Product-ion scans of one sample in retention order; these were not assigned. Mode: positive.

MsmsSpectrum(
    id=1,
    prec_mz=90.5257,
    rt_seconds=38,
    peaks=[(79.0179, 100), (88.0231, 38)]
)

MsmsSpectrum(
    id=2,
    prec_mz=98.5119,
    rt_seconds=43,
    peaks=[(77.9988, 9), (81.0699, 2), (87.0040, 100), (90.9476, 13), (96.0092, 9)]
)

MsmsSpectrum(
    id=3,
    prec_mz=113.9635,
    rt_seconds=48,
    peaks=[(79.0542, 1), (86.0600, 17), (86.0963, 3), (90.9476, 100), (91.0573, 11), (96.0806, 1), (108.9581, 24), (113.9636, 36)]
)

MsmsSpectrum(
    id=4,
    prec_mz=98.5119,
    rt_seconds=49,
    peaks=[(77.9988, 10), (81.0335, 1), (87.0040, 100), (90.9476, 13), (96.0092, 9)]
)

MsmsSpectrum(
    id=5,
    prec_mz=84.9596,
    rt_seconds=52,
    peaks=[(84.9597, 100), (85.0285, 7), (85.0398, 7), (85.0473, 6), (85.0760, 10)]
)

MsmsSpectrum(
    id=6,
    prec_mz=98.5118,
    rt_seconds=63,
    peaks=[(77.9988, 9), (87.0040, 100), (90.9476, 14), (96.0091, 7)]
)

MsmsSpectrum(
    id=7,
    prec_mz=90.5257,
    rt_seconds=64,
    peaks=[(79.0179, 100), (88.0231, 43)]
)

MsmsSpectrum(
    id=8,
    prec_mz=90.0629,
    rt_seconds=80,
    peaks=[(79.0179, 100), (87.0039, 16), (88.0230, 39), (90.0630, 11)]
)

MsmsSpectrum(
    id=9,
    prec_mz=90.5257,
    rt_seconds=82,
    peaks=[(79.0179, 100), (88.0230, 39)]
)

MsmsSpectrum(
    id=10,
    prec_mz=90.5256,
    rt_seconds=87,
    peaks=[(79.0179, 100), (88.0230, 53)]
)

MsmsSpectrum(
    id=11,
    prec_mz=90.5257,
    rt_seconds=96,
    peaks=[(79.0179, 100), (84.0332, 2), (88.0231, 40)]
)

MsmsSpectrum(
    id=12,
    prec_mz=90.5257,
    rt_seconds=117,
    peaks=[(79.0179, 100), (88.0230, 46)]
)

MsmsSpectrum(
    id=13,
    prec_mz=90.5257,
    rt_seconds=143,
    peaks=[(79.0178, 100), (88.0231, 39)]
)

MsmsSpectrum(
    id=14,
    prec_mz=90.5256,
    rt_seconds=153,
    peaks=[(79.0179, 100), (88.0231, 41)]
)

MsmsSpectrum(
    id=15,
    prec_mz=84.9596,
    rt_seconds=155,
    peaks=[(84.9596, 100), (85.0284, 4), (85.0396, 9), (85.0476, 6), (85.0646, 6), (85.0761, 13), (85.0840, 3)]
)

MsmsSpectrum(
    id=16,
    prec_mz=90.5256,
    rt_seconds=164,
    peaks=[(79.0180, 100), (88.0230, 44)]
)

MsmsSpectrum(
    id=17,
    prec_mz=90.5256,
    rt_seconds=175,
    peaks=[(79.0180, 100), (88.0231, 42)]
)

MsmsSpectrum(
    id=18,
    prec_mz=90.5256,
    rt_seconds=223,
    peaks=[(79.0180, 100), (88.0230, 34)]
)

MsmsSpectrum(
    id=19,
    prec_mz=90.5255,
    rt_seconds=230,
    peaks=[(79.0180, 100), (88.0229, 82)]
)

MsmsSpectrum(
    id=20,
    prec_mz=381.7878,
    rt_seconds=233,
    peaks=[(81.0699, 3), (87.0439, 3), (113.0594, 100), (123.1165, 6), (128.1067, 2), (149.0230, 17), (235.0595, 4), (283.2313, 1), (324.2159, 6), (325.2191, 1), (356.2790, 6), (357.2824, 2), (381.7881, 14)]
)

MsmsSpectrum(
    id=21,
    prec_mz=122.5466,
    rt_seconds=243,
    peaks=[(79.0179, 100), (81.0699, 1), (85.0178, 1), (88.0230, 40), (91.0540, 3), (95.0489, 4)]
)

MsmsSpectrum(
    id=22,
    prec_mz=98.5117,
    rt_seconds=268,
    peaks=[(77.9988, 15), (82.0285, 4), (87.0039, 100), (90.9475, 15)]
)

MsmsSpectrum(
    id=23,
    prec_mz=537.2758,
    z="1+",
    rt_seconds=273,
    peaks=[(88.0390, 1), (113.0594, 15), (135.0800, 2), (143.0700, 1), (157.0856, 6), (209.1173, 1), (212.1643, 3), (251.1714, 5), (255.1693, 3), (277.1514, 3), (279.0680, 1), (279.0982, 17), (280.1017, 26), (281.1040, 16), (319.1988, 4), (321.1777, 28), (337.2099, 2), (363.2255, 2), (381.1998, 4), (385.2340, 1), (407.2144, 39), (449.2607, 1), (451.2403, 14), (493.2847, 1), (537.2768, 100)]
)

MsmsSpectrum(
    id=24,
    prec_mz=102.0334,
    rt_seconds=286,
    peaks=[(79.0179, 100), (84.0443, 51), (85.0283, 19), (88.0230, 43)]
)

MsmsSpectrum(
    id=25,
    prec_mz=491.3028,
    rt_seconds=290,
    peaks=[(88.0392, 3), (101.0595, 1), (113.0595, 100), (114.0628, 30), (115.0644, 8), (115.0751, 44), (116.0672, 2), (116.0784, 13), (131.0701, 1), (255.1700, 1), (256.1730, 1), (275.1358, 3), (317.1818, 1), (319.1617, 2), (361.2111, 1), (386.2360, 1), (388.2441, 1), (403.2181, 2), (405.1989, 23), (447.2471, 2)]
)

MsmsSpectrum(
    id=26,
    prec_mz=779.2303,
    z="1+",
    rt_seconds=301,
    peaks=[(87.0440, 2), (107.0490, 2), (135.0801, 5), (143.0700, 24), (147.0802, 1), (154.0773, 11), (173.0957, 2), (191.1062, 3), (196.9340, 1), (197.9419, 4), (214.9445, 3), (215.9523, 2), (272.9651, 3), (274.9807, 10), (353.0279, 3), (369.0228, 100), (779.2313, 36)]
)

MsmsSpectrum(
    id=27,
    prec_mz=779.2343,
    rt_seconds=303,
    peaks=[(87.0440, 2), (91.0538, 2), (107.0489, 2), (117.0697, 1), (131.0485, 2), (135.0804, 3), (137.9056, 1), (143.0700, 21), (145.0649, 2), (147.0806, 1), (147.1169, 1), (154.0774, 11), (173.0957, 9), (197.9422, 4), (207.8647, 1), (214.9449, 4), (215.9529, 3), (272.9661, 2), (274.9806, 9), (353.0286, 1), (369.0227, 100), (683.6080, 1), (779.2314, 39)]
)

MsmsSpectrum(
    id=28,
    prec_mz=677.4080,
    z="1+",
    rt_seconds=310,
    peaks=[(88.0392, 2), (113.0595, 17), (135.0801, 5), (143.0701, 1), (184.0730, 7), (191.1038, 3), (212.1642, 1), (247.1293, 2), (251.1726, 10), (255.1699, 5), (275.1725, 1), (277.1516, 9), (293.1351, 9), (319.1984, 3), (321.1776, 19), (337.2086, 4), (363.1879, 6), (363.2263, 1), (385.2337, 2), (407.2148, 46), (461.3096, 4), (503.3571, 4), (505.3351, 13), (547.3726, 1), (589.3937, 3), (591.3742, 22), (633.4230, 2), (677.4146, 100)]
)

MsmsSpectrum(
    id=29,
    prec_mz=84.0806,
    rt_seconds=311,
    peaks=[(81.6742, 5), (84.0807, 100)]
)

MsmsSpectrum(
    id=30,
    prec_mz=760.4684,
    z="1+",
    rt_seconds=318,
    peaks=[(88.0391, 8), (113.0594, 100), (131.0698, 1), (168.1378, 2), (212.1639, 2), (255.1696, 29), (273.1801, 5), (385.2325, 96)]
)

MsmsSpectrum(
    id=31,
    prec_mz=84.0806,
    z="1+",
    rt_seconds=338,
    peaks=[(84.0444, 100), (84.0556, 15), (84.0807, 52)]
)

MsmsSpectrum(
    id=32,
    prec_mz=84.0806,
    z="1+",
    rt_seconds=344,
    peaks=[(84.0444, 100), (84.0556, 18), (84.0807, 60)]
)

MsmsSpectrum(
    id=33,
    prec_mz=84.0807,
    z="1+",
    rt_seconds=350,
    peaks=[(84.0443, 100), (84.0555, 14), (84.0807, 58)]
)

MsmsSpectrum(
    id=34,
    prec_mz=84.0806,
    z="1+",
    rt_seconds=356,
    peaks=[(78.3414, 5), (84.0808, 100)]
)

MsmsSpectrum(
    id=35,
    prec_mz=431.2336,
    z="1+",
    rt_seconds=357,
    peaks=[(183.0801, 1), (263.0461, 82), (319.1086, 76), (375.1714, 100), (431.2338, 3)]
)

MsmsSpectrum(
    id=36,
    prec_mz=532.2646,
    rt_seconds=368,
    peaks=[(89.0596, 1), (263.0460, 18), (319.1084, 40), (375.1712, 100), (431.2334, 47), (487.2960, 32), (532.2629, 20)]
)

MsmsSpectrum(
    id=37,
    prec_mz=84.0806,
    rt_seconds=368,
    peaks=[(84.0443, 100), (84.0555, 25), (84.0807, 66)]
)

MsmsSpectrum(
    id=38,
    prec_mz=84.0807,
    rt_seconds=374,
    peaks=[(81.1078, 5), (84.0807, 100)]
)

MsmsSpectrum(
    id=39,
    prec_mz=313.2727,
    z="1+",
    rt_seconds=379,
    peaks=[(81.0698, 23), (83.0855, 21), (85.1012, 28), (85.9330, 3), (91.0540, 3), (95.0853, 30), (97.1011, 13), (109.1011, 17), (111.1170, 5), (116.0273, 3), (123.1161, 9), (154.8287, 2), (173.9483, 2), (211.0746, 4), (257.2463, 6), (313.2758, 100)]
)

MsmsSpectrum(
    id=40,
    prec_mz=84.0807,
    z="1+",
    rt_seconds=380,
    peaks=[(84.0444, 100), (84.0557, 27), (84.0637, 29), (84.0807, 99)]
)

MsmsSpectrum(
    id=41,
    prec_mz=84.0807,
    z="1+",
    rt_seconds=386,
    peaks=[(80.9280, 4), (84.0808, 100)]
)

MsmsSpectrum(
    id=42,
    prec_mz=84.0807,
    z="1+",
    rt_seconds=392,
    peaks=[(84.0444, 100), (84.0557, 22), (84.0636, 19), (84.0807, 98)]
)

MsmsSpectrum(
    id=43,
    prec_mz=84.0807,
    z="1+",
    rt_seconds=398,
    peaks=[(84.0443, 76), (84.0557, 27), (84.0638, 23), (84.0808, 100)]
)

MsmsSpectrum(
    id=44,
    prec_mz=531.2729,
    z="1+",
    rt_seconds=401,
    peaks=[(91.0540, 3), (111.0438, 2), (117.0697, 1), (119.0853, 100), (133.0646, 14), (219.0601, 3), (251.1249, 3), (263.1272, 1), (275.0856, 1)]
)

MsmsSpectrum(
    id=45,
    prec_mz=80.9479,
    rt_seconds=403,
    peaks=[(76.0151, 6), (79.0543, 31), (80.9479, 100)]
)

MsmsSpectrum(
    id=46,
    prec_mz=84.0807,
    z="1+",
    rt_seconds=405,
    peaks=[(84.0444, 74), (84.0558, 28), (84.0636, 18), (84.0807, 100)]
)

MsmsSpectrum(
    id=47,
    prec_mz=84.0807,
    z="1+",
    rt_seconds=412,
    peaks=[(84.0444, 54), (84.0555, 30), (84.0637, 30), (84.0808, 100)]
)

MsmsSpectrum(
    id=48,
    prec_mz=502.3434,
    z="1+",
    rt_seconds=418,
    peaks=[(289.0981, 7), (345.1609, 30), (401.2234, 100), (457.2858, 41)]
)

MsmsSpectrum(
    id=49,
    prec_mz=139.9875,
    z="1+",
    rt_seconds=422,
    peaks=[(93.9222, 2), (95.0599, 2), (98.0714, 5), (98.0959, 3), (98.9611, 9), (111.9688, 2), (114.0887, 5), (116.9717, 100), (139.9868, 3)]
)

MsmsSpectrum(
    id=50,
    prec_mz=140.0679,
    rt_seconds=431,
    peaks=[(81.0446, 2), (95.0601, 2), (98.0595, 2), (98.0710, 6), (98.9610, 7), (112.0751, 2), (112.0866, 3), (113.0342, 2), (116.9717, 90), (122.0710, 2), (123.0552, 3), (140.0680, 100)]
)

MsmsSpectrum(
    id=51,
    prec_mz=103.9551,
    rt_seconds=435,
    peaks=[(86.0600, 100), (86.0964, 16), (87.0438, 19), (91.9145, 16)]
)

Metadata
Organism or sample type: Homo sapiens
Mass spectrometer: Q Exactive
Extract: methanol-water (1:1)
Clinical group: no disease reported
Material: tooth powder
Method: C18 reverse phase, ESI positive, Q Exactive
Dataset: phase2 1000 teeth
